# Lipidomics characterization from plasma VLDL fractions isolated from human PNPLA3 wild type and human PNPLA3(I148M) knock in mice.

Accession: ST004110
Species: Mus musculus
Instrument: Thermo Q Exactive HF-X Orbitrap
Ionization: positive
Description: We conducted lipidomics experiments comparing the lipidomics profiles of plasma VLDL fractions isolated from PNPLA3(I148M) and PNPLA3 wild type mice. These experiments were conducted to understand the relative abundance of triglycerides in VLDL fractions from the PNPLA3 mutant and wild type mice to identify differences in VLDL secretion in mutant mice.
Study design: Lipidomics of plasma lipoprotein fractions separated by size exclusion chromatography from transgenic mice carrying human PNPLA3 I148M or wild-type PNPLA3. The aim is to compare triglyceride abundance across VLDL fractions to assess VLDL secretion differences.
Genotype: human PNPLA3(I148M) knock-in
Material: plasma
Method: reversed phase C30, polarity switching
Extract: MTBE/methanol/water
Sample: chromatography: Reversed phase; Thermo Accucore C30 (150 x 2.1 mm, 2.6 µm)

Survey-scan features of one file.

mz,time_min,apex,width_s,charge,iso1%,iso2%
784.5856,13.23,6.9e7,11,1,48,13
792.5905,13.23,4.6e6,12,1,50,17
746.5706,13.23,3.0e6,12,1,47,14
789.6833,13.23,1.7e6,19,-,-,-
818.6063,13.24,2.7e6,12,1,57,-
790.6869,13.27,9.4e5,18,-,-,-
748.5286,13.29,5.7e6,8,1,45,12
810.6004,13.33,7.7e6,15,1,50,14
724.6053,13.33,4.5e6,21,-,-,-
745.6573,13.33,1.3e6,12,1,59,-
707.6067,13.34,5.2e6,48,1,55,15
766.5750,13.36,5.3e6,11,1,51,-
880.5919,13.36,1.0e6,8,1,49,20
796.5857,13.48,7.2e6,11,1,49,15
711.5670,13.49,5.2e6,7,1,44,10
271.1515,13.52,1.5e6,49,-,-,-
750.5444,13.60,1.9e6,8,1,44,11
261.1097,13.60,1.1e6,47,-,-,-
684.2039,13.65,5.0e6,7,1,69,49
742.5753,13.67,1.2e6,13,1,43,-
772.5859,13.72,1.2e7,11,1,48,13
768.5910,13.72,8.3e6,12,1,48,14
794.6065,13.72,7.0e6,14,1,50,11
724.5287,13.72,2.2e6,7,1,49,14
735.6373,13.82,1.5e6,17,1,54,16
713.6561,13.83,1.5e6,16,1,53,-
327.2504,13.83,1.3e6,45,1,21,-
217.1047,13.85,1.1e6,44,-,-,-
860.6172,13.87,2.5e6,11,1,56,20
704.6355,13.87,1.5e6,46,1,23,-
725.6085,13.92,1.2e6,25,-,-,-
834.6017,13.95,1.3e8,9,1,53,16
856.5835,13.95,4.8e6,9,1,54,15
745.6568,13.95,1.3e6,34,-,-,-
208.6456,13.95,1.3e6,9,2,16,-
744.5908,13.97,3.5e6,11,1,43,11
734.5702,13.98,3.1e7,10,1,47,12
731.6069,13.98,5.8e6,9,1,48,13
756.5520,14.01,1.3e6,9,1,38,-
760.6507,14.09,1.2e6,9,1,42,-
760.5861,14.11,3.1e8,12,1,48,13
782.5676,14.11,1.3e7,11,1,50,-
771.5760,14.11,1.5e6,8,2,82,-
783.0693,14.11,9.4e5,9,-,-,-
798.6015,14.13,1.2e6,12,1,51,18
786.6014,14.20,2.4e7,15,-,-,-
788.6079,14.20,3.4e6,15,-,-,-
783.6365,14.20,1.6e6,10,1,41,-
704.6352,14.20,1.3e6,11,-,-,-
787.6047,14.25,1.2e7,15,-,-,-
723.6020,14.25,9.2e6,12,-,-,-
792.5544,14.25,4.9e6,7,1,50,14
837.6205,14.28,3.2e6,20,1,30,-
789.6833,14.28,1.6e6,34,-,-,-
810.6725,14.31,2.1e6,8,-,-,-
811.6938,14.31,1.1e6,10,-,-,-
757.6221,14.32,1.2e6,10,1,50,13
202.6517,14.34,2.6e6,9,-,-,-
202.9024,14.34,1.2e6,9,-,-,-
810.6017,14.35,2.9e8,11,1,50,15
832.5831,14.35,1.3e7,10,1,52,-
821.5909,14.35,1.1e6,8,2,108,-
833.0859,14.35,9.5e5,7,1,23,-
202.6456,14.37,2.5e6,11,2,13,-
202.8963,14.37,1.3e6,11,-,-,-
811.6745,14.37,1.0e6,7,-,-,-
790.6866,14.38,9.2e5,34,-,-,-
1008.8676,14.44,1.4e6,10,1,22,-
809.6534,14.44,9.3e5,11,-,-,-
1041.9291,14.47,9.3e5,8,-,-,-
1042.9300,14.48,1.3e6,9,-,-,-
1067.9446,14.48,9.9e5,8,-,-,-
983.8758,14.50,3.5e7,10,1,67,33
1005.8576,14.50,2.5e7,9,1,67,24
550.6288,14.50,8.5e6,7,1,41,9
1027.9132,14.50,3.4e6,10,1,71,31
1000.9023,14.50,2.3e6,10,1,75,26
1021.8316,14.50,1.6e6,8,1,63,28
1043.9434,14.50,1.5e6,9,1,66,23
1068.9443,14.50,1.2e6,9,1,57,26
1071.9396,14.51,5.8e6,10,1,66,26
814.6175,14.51,1.6e6,18,1,22,-
963.9071,14.53,9.0e6,8,1,64,25
786.6018,14.57,3.8e8,11,1,49,13
808.5833,14.57,1.5e7,10,1,52,-
797.5914,14.57,1.7e6,8,2,87,-
768.5550,14.65,8.1e6,7,1,50,14
818.6069,14.71,1.2e6,11,1,60,21
848.6173,14.84,1.3e6,12,1,54,19
744.5550,14.87,2.8e6,8,1,47,20
796.6223,14.88,9.2e5,13,1,55,-
812.6173,15.00,3.4e7,12,1,52,15
758.2227,15.00,6.5e6,6,1,68,55
836.6171,15.00,2.9e6,12,1,49,-
774.6017,15.00,2.8e6,13,1,49,14
776.5599,15.06,4.7e6,8,1,48,15
820.6226,15.06,1.9e6,12,1,57,-
225.1710,15.22,4.2e6,417,-,-,-
746.6064,15.22,4.0e6,16,1,46,13
720.5908,15.22,1.7e6,14,1,62,-
